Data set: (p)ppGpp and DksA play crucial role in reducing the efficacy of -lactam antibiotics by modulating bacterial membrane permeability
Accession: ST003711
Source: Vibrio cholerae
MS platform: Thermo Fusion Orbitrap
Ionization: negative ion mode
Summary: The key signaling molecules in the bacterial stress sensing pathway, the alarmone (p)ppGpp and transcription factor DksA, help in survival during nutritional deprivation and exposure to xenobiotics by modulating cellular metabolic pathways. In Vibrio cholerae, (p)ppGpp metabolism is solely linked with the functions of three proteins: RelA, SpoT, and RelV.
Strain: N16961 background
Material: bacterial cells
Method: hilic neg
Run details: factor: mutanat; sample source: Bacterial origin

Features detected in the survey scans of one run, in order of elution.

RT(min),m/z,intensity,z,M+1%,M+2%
3.98,404.632,7.0e3,-,-,-
3.98,470.025,6.9e3,-,-,-
3.98,304.063,6.4e3,-,-,-
3.98,278.822,5.9e3,-,-,-
3.98,357.719,5.2e3,-,-,-
4.01,93.046,2.9e4,-,-,-
4.01,296.074,2.0e4,-,-,-
4.01,480.562,1.2e4,-,-,-
4.01,327.095,1.0e4,-,-,-
4.01,329.153,8.6e3,-,-,-
4.01,243.082,8.1e3,-,-,-
4.01,390.656,6.8e3,-,-,-
4.01,292.838,6.2e3,-,-,-
4.01,104.954,5.8e3,-,-,-
4.01,285.271,5.1e3,-,-,-
4.04,614.706,1.2e4,-,-,-
4.04,244.066,1.2e4,-,-,-
4.04,320.717,6.2e3,-,-,-
4.07,470.835,2.7e4,-,-,-
4.07,345.995,2.7e4,-,-,-
4.07,540.774,2.6e4,-,-,-
4.07,280.052,1.2e4,-,-,-
4.07,620.698,1.1e4,-,-,-
4.07,248.174,7.9e3,-,-,-
4.07,272.162,5.0e3,-,-,-
4.10,343.020,5.5e4,-,-,-
4.10,396.903,1.7e4,-,-,-
4.10,363.120,1.1e4,-,-,-
4.10,476.870,7.0e3,-,-,-
4.10,492.883,6.3e3,-,-,-
4.10,440.997,5.7e3,-,-,-
4.10,412.966,5.3e3,-,-,-
4.10,418.950,5.1e3,-,-,-
4.13,344.969,4.0e4,-,-,-
4.13,185.022,3.6e4,-,-,-
4.13,526.797,2.2e4,-,-,-
4.13,118.918,2.2e4,-,-,-
4.13,426.982,1.3e4,-,-,-
4.13,313.031,1.1e4,-,-,-
4.13,513.076,1.0e4,-,-,-
4.13,454.862,1.0e4,-,-,-
4.13,180.053,1.0e4,-,-,-
4.13,813.056,8.5e3,-,-,-
4.13,694.631,8.4e3,-,-,-
4.13,479.129,8.0e3,-,-,-
4.13,680.910,7.8e3,-,-,-
4.13,199.072,7.4e3,-,-,-
4.13,810.804,7.2e3,-,-,-
4.13,902.707,6.6e3,-,-,-
4.13,127.015,6.4e3,-,-,-
4.13,500.914,6.3e3,-,-,-
4.13,748.595,6.1e3,-,-,-
4.13,604.724,5.9e3,-,-,-
4.13,486.899,5.8e3,-,-,-
4.13,95.025,5.8e3,-,-,-
4.13,245.079,5.8e3,-,-,-
4.13,404.935,5.2e3,-,-,-
4.16,676.915,2.6e4,1,20,84
4.16,452.864,2.2e4,-,-,-
4.16,752.845,1.8e4,-,-,-
4.16,378.932,1.6e4,-,-,-
4.16,304.999,1.5e4,-,-,-
4.16,327.046,1.5e4,-,-,-
4.16,419.928,1.2e4,-,-,-
4.16,528.794,1.2e4,-,-,-
4.16,416.953,1.1e4,-,-,-
4.16,187.038,9.3e3,-,-,-
4.16,302.099,8.6e3,-,-,-
4.16,662.938,7.8e3,-,-,-
4.16,288.084,7.6e3,-,-,-
4.16,417.101,7.5e3,-,-,-
4.16,72.009,7.2e3,-,-,-
4.16,828.775,6.5e3,-,-,-
4.16,752.589,6.1e3,-,-,-
4.16,678.657,6.1e3,-,-,-
4.16,156.067,5.8e3,-,-,-
4.19,303.002,4.7e4,-,-,-
4.19,602.982,4.4e4,1,23,48
4.19,542.771,3.9e4,-,-,-
4.19,544.768,2.8e4,-,-,-
4.19,116.035,2.8e4,-,-,-
4.19,233.078,2.8e4,-,-,-
4.19,616.704,2.3e4,-,-,-
4.19,618.701,2.0e4,-,-,-
4.19,152.996,1.7e4,-,-,-
4.19,74.025,1.6e4,-,-,-
4.19,144.045,1.5e4,-,-,-
4.19,750.848,1.4e4,-,-,-
4.19,587.009,1.4e4,-,-,-
4.19,402.937,1.2e4,-,-,-
4.19,546.766,9.8e3,-,-,-
4.19,153.030,9.8e3,-,-,-
4.19,171.006,9.3e3,-,-,-
4.19,244.996,7.6e3,-,-,-
4.19,472.833,7.4e3,-,-,-
4.19,227.056,7.1e3,-,-,-
4.19,322.971,6.5e3,-,-,-
4.19,900.710,6.4e3,-,-,-
4.19,531.048,6.1e3,-,-,-
4.19,884.736,6.0e3,-,-,-
4.19,688.639,5.9e3,-,-,-
4.19,775.100,5.7e3,-,-,-
4.19,842.496,5.2e3,-,-,-
4.22,466.133,4.5e4,1,15,-
4.22,271.052,3.8e4,-,-,-
4.22,367.136,3.1e4,-,-,-
4.22,450.867,2.0e4,-,-,-
4.22,135.971,1.6e4,-,-,-
4.22,660.941,1.3e4,-,-,-
4.22,690.636,1.2e4,-,-,-
4.22,736.871,1.2e4,-,-,-
4.22,826.778,9.6e3,-,-,-
4.22,754.842,9.4e3,-,-,-
4.22,676.660,9.1e3,-,-,-
4.22,359.125,8.9e3,-,-,-
4.22,734.874,7.7e3,-,-,-
4.22,490.886,7.2e3,-,-,-
4.22,824.780,6.0e3,-,-,-
4.22,569.790,6.0e3,-,-,-
4.22,357.215,5.8e3,-,-,-
4.22,331.163,5.6e3,-,-,-
4.22,411.008,5.4e3,-,-,-
4.22,345.018,5.2e3,-,-,-
4.22,421.925,5.2e3,-,-,-
4.25,468.838,6.0e4,1,9,-
4.25,466.841,5.1e4,-,-,-
4.25,329.005,4.1e4,-,-,-
4.25,398.131,2.7e4,-,-,-
4.25,600.156,1.4e4,-,-,-
4.25,524.800,1.4e4,-,-,-
4.25,674.662,1.3e4,-,-,-
4.25,602.727,1.3e4,-,-,-
4.25,530.053,1.3e4,-,-,-
4.25,355.109,1.1e4,-,-,-
4.25,750.592,8.7e3,-,-,-
4.25,495.857,6.4e3,-,-,-
4.25,212.075,5.5e3,-,-,-
4.25,344.024,5.2e3,-,-,-
4.28,157.123,5.0e4,-,-,-
4.28,376.935,2.6e4,-,-,-
4.28,600.730,1.5e4,-,-,-
4.28,766.566,7.6e3,-,-,-
4.28,764.569,7.4e3,-,-,-
4.28,92.025,6.2e3,-,-,-
4.28,245.007,5.8e3,-,-,-
4.28,262.976,5.5e3,-,-,-
4.28,768.563,5.4e3,-,-,-
4.28,812.801,5.4e3,-,-,-
4.31,389.291,4.7e4,-,-,-
4.31,265.148,1.7e4,-,-,-
4.31,692.633,1.6e4,-,-,-
4.31,300.009,1.4e4,-,-,-
4.31,155.010,1.1e4,-,-,-
4.31,339.200,1.1e4,-,-,-
4.31,489.113,9.4e3,-,-,-
4.31,306.058,8.4e3,-,-,-
4.31,110.025,6.0e3,-,-,-
4.31,157.863,5.2e3,-,-,-
4.31,414.094,5.0e3,-,-,-
4.34,326.110,2.5e4,-,-,-
4.34,165.022,1.8e4,-,-,-
4.34,151.061,1.7e4,-,-,-
4.34,493.860,8.7e3,-,-,-
4.34,343.199,6.5e3,-,-,-
4.34,330.021,6.2e3,-,-,-
4.34,400.979,5.4e3,-,-,-
4.36,390.082,4.2e4,-,-,-
4.36,204.020,3.4e4,-,-,-
4.36,238.004,2.4e4,-,-,-
4.36,188.046,8.4e3,-,-,-
4.36,244.788,8.1e3,-,-,-
4.36,245.091,8.1e3,-,-,-
4.36,338.019,6.1e3,-,-,-
4.36,178.037,5.9e3,-,-,-
4.36,324.094,5.6e3,-,-,-
4.39,466.012,9.7e3,-,-,-
4.39,175.072,7.8e3,-,-,-
4.39,178.952,7.3e3,-,-,-
4.39,263.089,5.5e3,-,-,-
4.42,392.079,1.4e4,-,-,-
4.42,406.630,1.3e4,-,-,-
4.42,464.015,1.1e4,-,-,-
4.42,213.017,1.0e4,-,-,-
4.42,244.997,8.1e3,-,-,-
4.42,246.074,7.5e3,-,-,-
4.42,231.028,6.9e3,-,-,-
4.42,466.585,6.0e3,-,-,-
4.42,298.157,5.4e3,-,-,-
4.45,302.007,1.3e4,-,-,-
4.45,132.030,1.0e4,-,-,-
4.45,118.969,6.2e3,-,-,-
4.48,528.135,2.6e4,-,-,-
4.48,201.968,2.5e4,-,-,-
4.48,602.068,2.2e4,-,-,-
4.48,676.000,1.4e4,-,-,-
4.48,336.095,1.3e4,-,-,-
4.48,677.998,1.2e4,-,-,-
4.48,240.002,9.1e3,-,-,-
4.48,173.082,8.4e3,-,-,-
4.48,566.091,7.9e3,-,-,-
4.48,158.912,5.9e3,-,-,-
4.48,154.869,5.4e3,-,-,-
4.51,349.125,5.3e4,-,-,-
4.51,308.099,1.3e4,-,-,-
4.51,411.127,1.3e4,-,-,-
4.51,230.067,1.0e4,-,-,-
4.54,135.030,2.5e4,-,-,-
4.54,356.120,9.0e3,-,-,-
4.54,581.809,9.0e3,-,-,-
4.54,433.944,8.8e3,-,-,-
4.54,419.013,6.7e3,-,-,-
4.54,136.863,6.4e3,-,-,-
4.54,468.927,5.9e3,-,-,-
4.54,599.815,5.5e3,-,-,-
4.54,93.034,5.2e3,-,-,-
4.57,274.093,5.1e4,-,-,-
4.57,505.879,3.1e4,-,-,-
4.57,503.882,3.1e4,-,-,-
4.57,281.036,2.5e4,-,-,-
4.57,217.119,2.5e4,-,-,-
4.57,539.859,1.6e4,-,-,-
4.57,218.033,1.5e4,-,-,-
4.57,673.174,1.0e4,-,-,-
4.57,586.142,9.7e3,-,-,-
4.57,689.721,7.7e3,-,-,-
4.57,466.930,6.0e3,-,-,-
4.57,185.082,5.9e3,-,-,-
4.57,613.792,5.5e3,-,-,-
4.60,543.853,1.1e4,-,-,-
4.60,487.908,1.0e4,-,-,-
4.60,539.151,9.0e3,-,-,-
4.60,577.815,8.4e3,-,-,-
4.63,147.045,5.1e4,1,12,-
4.63,439.978,2.3e4,-,-,-
4.63,350.072,2.1e4,-,-,-
4.63,262.049,2.1e4,-,-,-
4.63,248.033,1.9e4,-,-,-
4.63,447.164,1.9e4,-,-,-
4.63,100.040,9.5e3,-,-,-
4.63,244.130,8.0e3,-,-,-
4.63,359.018,7.8e3,-,-,-
4.63,537.956,7.7e3,-,-,-
4.63,424.005,6.7e3,-,-,-
4.63,527.927,6.6e3,-,-,-
4.63,678.068,6.5e3,-,-,-
4.63,256.009,5.2e3,-,-,-
4.63,282.135,5.1e3,-,-,-
4.63,132.094,5.0e3,-,-,-
4.66,351.177,1.8e4,-,-,-
4.66,507.877,1.3e4,-,-,-
4.66,385.162,1.3e4,-,-,-
4.66,133.015,1.2e4,-,-,-
4.66,679.062,1.1e4,-,-,-
4.66,687.094,1.1e4,-,-,-
4.66,485.119,1.1e4,-,-,-
4.66,786.974,9.2e3,-,-,-
4.66,198.075,7.5e3,-,-,-
4.66,513.911,7.3e3,-,-,-
4.66,383.036,7.0e3,-,-,-
4.66,455.992,6.5e3,-,-,-
4.66,344.135,6.4e3,-,-,-
4.66,577.107,5.7e3,-,-,-
4.69,503.175,2.3e4,-,-,-
4.69,357.001,1.5e4,-,-,-
4.69,566.161,1.3e4,-,-,-
4.69,257.057,1.2e4,-,-,-
4.69,288.156,1.1e4,-,-,-
4.69,206.017,1.1e4,-,-,-
4.69,342.040,1.1e4,-,-,-
4.69,640.093,8.1e3,-,-,-
4.69,147.030,6.4e3,-,-,-
4.72,228.064,4.3e4,1,12,-
4.72,214.049,3.3e4,-,-,-
4.72,143.035,2.2e4,-,-,-
4.72,125.035,8.2e3,-,-,-
4.72,159.103,5.1e3,-,-,-
4.75,451.135,2.1e4,-,-,-
4.75,406.136,1.6e4,-,-,-
4.75,413.179,1.5e4,-,-,-
4.75,131.084,1.1e4,-,-,-
4.75,212.090,1.0e4,-,-,-
4.75,469.141,8.9e3,-,-,-
4.75,310.151,8.3e3,-,-,-
4.75,282.139,8.0e3,-,-,-
4.75,267.092,6.1e3,-,-,-
4.75,617.982,5.7e3,-,-,-
4.78,338.109,4.5e4,-,-,-
4.78,506.093,3.4e4,-,-,-
4.78,400.111,2.9e4,-,-,-
4.78,161.045,2.7e4,-,-,-
4.78,438.067,1.3e4,-,-,-
4.78,190.952,1.3e4,-,-,-
4.78,582.023,1.0e4,-,-,-
4.78,298.932,9.9e3,-,-,-
4.78,653.958,7.7e3,-,-,-
4.78,490.119,7.4e3,-,-,-
4.78,169.877,6.1e3,-,-,-
4.78,297.083,6.0e3,-,-,-
4.78,697.067,5.6e3,-,-,-
4.81,99.009,3.7e4,-,-,-
4.81,381.065,2.5e4,-,-,-
4.81,580.026,2.0e4,-,-,-
4.81,160.061,1.7e4,-,-,-
4.81,824.949,1.4e4,-,-,-
4.81,187.061,1.3e4,-,-,-
4.81,282.025,1.3e4,-,-,-
4.81,474.044,1.2e4,-,-,-
4.81,202.072,1.1e4,-,-,-
4.81,542.070,1.0e4,-,-,-
4.81,260.975,9.6e3,-,-,-
4.81,283.350,8.0e3,-,-,-
4.81,750.997,7.6e3,-,-,-
4.81,476.041,7.1e3,-,-,-
4.81,372.864,6.8e3,-,-,-
4.81,564.052,6.4e3,-,-,-
4.81,228.908,6.1e3,-,-,-
4.81,409.054,5.8e3,-,-,-
4.81,544.049,5.1e3,-,-,-
4.84,468.137,4.3e4,-,-,-
4.84,344.183,2.6e4,-,-,-
4.84,296.934,2.3e4,-,-,-
4.84,898.881,1.3e4,-,-,-
4.84,370.867,1.0e4,-,-,-
4.84,280.960,8.7e3,-,-,-
4.84,960.176,6.6e3,-,-,-
4.84,438.020,6.0e3,-,-,-
4.87,258.978,1.9e4,-,-,-
4.87,507.097,7.1e3,-,-,-
4.87,751.229,6.1e3,-,-,-
4.87,661.109,5.8e3,-,-,-
4.90,150.042,6.0e4,-,-,-
4.90,221.022,1.5e4,-,-,-
4.90,207.028,1.4e4,-,-,-
4.90,382.060,1.3e4,-,-,-
4.90,441.976,1.0e4,-,-,-
4.90,686.142,9.3e3,-,-,-
4.90,735.041,9.2e3,-,-,-
4.90,139.040,8.5e3,-,-,-
4.90,826.946,7.5e3,-,-,-
4.90,733.044,6.7e3,-,-,-
4.90,342.106,6.1e3,-,-,-
4.93,675.086,6.0e4,1,26,72
4.93,639.109,4.9e4,1,34,40
4.93,364.088,3.3e4,-,-,-
4.93,328.090,2.6e4,-,-,-
4.93,749.018,2.5e4,1,34,-
4.93,677.065,2.4e4,-,-,-
4.93,611.182,2.1e4,-,-,-
4.93,357.020,2.0e4,-,-,-
4.93,464.023,1.9e4,-,-,-
4.93,367.049,1.8e4,-,-,-
4.93,715.039,1.7e4,-,-,-
4.93,462.148,1.6e4,-,-,-
4.93,282.143,1.5e4,-,-,-
4.93,453.994,1.4e4,-,-,-
4.93,450.007,1.3e4,-,-,-
4.93,478.039,1.0e4,-,-,-
4.93,789.185,1.0e4,-,-,-
4.93,217.037,9.7e3,-,-,-
4.93,701.109,9.4e3,-,-,-
4.93,661.091,9.0e3,-,-,-
4.93,282.128,8.8e3,-,-,-
4.93,623.135,8.7e3,-,-,-
4.93,309.911,8.4e3,-,-,-
4.93,958.178,7.8e3,-,-,-
4.93,347.884,7.4e3,-,-,-
4.93,848.268,6.8e3,-,-,-
4.93,448.049,6.8e3,-,-,-
4.93,655.956,6.4e3,-,-,-
4.93,111.045,6.2e3,-,-,-
4.93,440.074,5.3e3,-,-,-
4.96,603.133,4.9e4,1,21,13
4.96,429.950,4.0e4,-,-,-
4.96,431.947,3.4e4,-,-,-
4.96,340.043,3.3e4,-,-,-
4.96,751.015,3.1e4,1,26,40
4.96,625.197,3.0e4,-,-,-
4.96,713.042,2.6e4,-,-,-
4.96,133.015,1.3e4,-,-,-
4.96,415.973,1.1e4,-,-,-
4.96,368.044,9.6e3,-,-,-
4.96,788.972,9.5e3,-,-,-
4.96,587.158,9.4e3,-,-,-
4.96,679.080,9.1e3,-,-,-
4.96,659.112,9.0e3,-,-,-
4.96,628.172,8.2e3,-,-,-
4.96,752.995,6.4e3,-,-,-
4.96,270.085,6.4e3,-,-,-
4.96,790.968,5.8e3,-,-,-
4.96,863.118,5.8e3,-,-,-
4.96,772.997,5.7e3,-,-,-
4.96,311.908,5.3e3,-,-,-
4.96,360.012,5.2e3,-,-,-
4.98,187.072,2.6e4,-,-,-
4.98,413.976,1.5e4,-,-,-
4.98,319.058,1.2e4,-,-,-
4.98,451.950,1.2e4,-,-,-
4.98,900.879,1.1e4,-,-,-
4.98,345.887,7.5e3,-,-,-
4.98,154.869,7.2e3,-,-,-
